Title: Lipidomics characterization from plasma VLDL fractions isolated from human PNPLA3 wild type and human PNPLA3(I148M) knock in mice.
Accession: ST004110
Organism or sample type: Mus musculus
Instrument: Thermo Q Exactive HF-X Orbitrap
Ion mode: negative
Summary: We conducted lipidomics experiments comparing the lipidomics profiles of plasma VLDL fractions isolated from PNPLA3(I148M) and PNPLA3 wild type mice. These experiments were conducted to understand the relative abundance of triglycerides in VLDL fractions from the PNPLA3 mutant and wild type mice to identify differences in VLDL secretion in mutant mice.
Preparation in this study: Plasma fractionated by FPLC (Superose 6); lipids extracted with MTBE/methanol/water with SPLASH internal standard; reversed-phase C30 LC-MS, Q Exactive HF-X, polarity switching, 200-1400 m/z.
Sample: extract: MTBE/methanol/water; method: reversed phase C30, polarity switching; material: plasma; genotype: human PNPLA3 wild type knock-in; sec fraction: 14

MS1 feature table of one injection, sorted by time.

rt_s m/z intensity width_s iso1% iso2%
1476 467.948 1.2e5 23 - -
1476 737.582 1.0e5 31 - -
1477 236.930 1.2e5 15 - -
1477 542.855 1.1e5 28 - -
1477 249.118 1.0e5 42 - -
1477 236.106 9.6e4 10 - -
1477 264.934 9.0e4 13 - -
1477 315.104 8.6e4 12 - -
1477 227.115 6.0e4 4 - -
1478 311.169 1.9e5 107 - -
1478 331.113 1.2e5 38 - -
1478 620.864 1.0e5 15 - -
1478 852.965 8.5e4 17 - -
1479 399.960 1.1e5 16 - -
1479 304.127 9.7e4 8 - -
1479 399.150 6.2e4 5 - -
1480 224.907 1.9e5 31 - -
1480 557.503 1.1e5 31 - -
1480 510.882 1.0e5 15 - -
1480 710.651 7.5e4 13 - -
1481 237.088 9.4e4 8 - -
1481 586.838 9.2e4 10 - -
1481 219.098 8.1e4 9 - -
1481 606.849 7.7e4 12 - -
1481 919.905 7.5e4 12 - -
1482 594.964 1.1e5 46 - -
1482 202.918 1.0e5 28 - -
1482 525.471 1.0e5 8 - -
1482 588.835 1.0e5 22 - -
1482 341.108 9.2e4 16 - -
1482 375.164 8.9e4 36 - -
1482 570.517 8.9e4 13 - -
1482 257.125 8.4e4 31 - -
1482 313.047 1.2e5 9 - -
1482 344.091 1.1e5 51 - -
1482 835.812 1.1e5 31 - -
1482 542.486 1.0e5 43 - -
1482 362.876 9.9e4 19 - -
1482 506.872 8.6e4 13 - -
1483 236.106 1.2e5 37 - -
1483 361.148 8.9e4 39 - -
1483 586.903 8.9e4 11 - -
1483 371.169 8.1e4 21 - -
1484 315.082 1.1e5 73 - -
1484 297.153 8.1e4 8 - -
1485 719.587 9.6e4 17 - -
1485 317.966 9.1e4 36 - -
1485 390.870 8.3e4 5 - -
1486 250.964 9.5e4 19 - -
1487 358.087 8.4e4 6 - -
1488 229.937 6.9e4 10 - -
1489 466.945 1.0e5 39 - -
1489 249.150 9.1e4 5 - -
1489 579.572 8.2e4 18 - -
1489 300.132 7.5e4 10 - -
1489 208.049 7.4e4 17 - -
1489 798.607 1.4e5 69 - -
1489 702.588 1.2e5 32 - -
1489 250.981 9.9e4 18 - -
1489 572.888 8.8e4 17 - -
1489 421.942 8.2e4 9 - -
1489 578.869 8.1e4 10 - -
1490 333.939 9.9e4 5 - -
1490 265.148 8.8e4 7 - -
1490 522.911 8.3e4 12 - -
1491 752.722 8.9e4 7 - -
1491 399.960 7.7e4 11 - -
1492 301.525 8.2e4 8 - -
1492 297.082 7.9e4 7 - -
1493 248.730 1.5e5 29 - -
1493 472.936 1.1e5 31 - -
1493 529.472 9.9e4 39 - -
1493 383.354 9.8e4 9 - -
1493 593.588 8.6e4 8 - -
1493 568.893 7.8e4 5 - -
1494 514.922 9.7e4 42 - -
1494 243.117 9.6e4 19 - -
1494 262.989 9.3e4 20 - -
1494 542.486 9.3e4 14 - -
1494 584.906 8.2e4 12 - -
1494 557.502 7.9e4 6 - -
1495 248.831 1.1e5 11 - -
1495 219.098 9.0e4 11 - -
1495 456.898 8.6e4 13 - -
1496 264.934 1.2e5 23 - -
1496 237.088 9.9e4 6 - -
1496 743.596 1.6e5 110 - -
1496 713.621 1.4e5 12 - -
1496 244.107 1.2e5 88 - -
1496 468.451 1.1e5 39 - -
1496 225.897 1.0e5 12 - -
1496 521.915 9.2e4 8 - -
1496 440.419 8.5e4 24 - -
1496 255.110 5.9e4 7 - -
1497 762.602 1.8e5 12 - -
1497 402.985 8.8e4 21 - -
1498 511.474 1.2e5 50 - -
1498 727.601 1.2e5 9 - -
1498 384.083 1.1e5 30 - -
1498 835.812 1.1e5 24 - -
